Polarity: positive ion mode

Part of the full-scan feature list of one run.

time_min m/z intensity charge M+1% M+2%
17.20 689.645 6.3e1 - - -
17.20 229.138 3.6e1 - - -
17.21 731.477 1.4e2 - - -
17.21 680.462 1.2e2 - - -
17.21 451.383 1.1e2 - - -
17.21 685.416 1.0e2 - - -
17.21 393.309 1.0e2 - - -
17.21 726.609 8.3e1 - - -
17.21 474.379 7.7e1 - - -
17.21 597.477 7.3e1 - - -
17.21 215.123 5.0e1 - - -
17.21 358.253 3.9e1 - - -
17.22 659.496 8.1e1 - - -
17.22 555.548 6.6e1 - - -
17.22 733.527 6.6e1 - - -
17.22 382.330 4.6e1 - - -
17.22 322.288 4.3e1 - - -
17.22 182.193 3.7e1 - - -
17.23 680.454 1.0e2 - - -
17.23 746.543 9.4e1 - - -
17.23 555.430 8.0e1 - - -
17.23 659.607 7.2e1 - - -
17.23 569.564 7.1e1 - - -
17.23 758.209 5.9e1 - - -
17.23 760.549 5.8e1 - - -
17.23 598.604 5.6e1 - - -
17.23 547.474 1.2e2 - - -
17.23 595.579 1.2e2 - - -
17.23 455.380 1.1e2 - - -
17.23 712.606 1.1e2 - - -
17.23 423.344 1.0e2 - - -
17.23 635.604 1.0e2 - - -
17.23 513.398 9.8e1 - - -
17.23 425.369 8.1e1 - - -
17.23 500.407 7.4e1 - - -
17.23 745.566 6.9e1 - - -
17.23 533.349 6.6e1 - - -
17.23 716.533 6.3e1 - - -
17.23 406.322 5.6e1 - - -
17.23 789.581 5.1e1 - - -
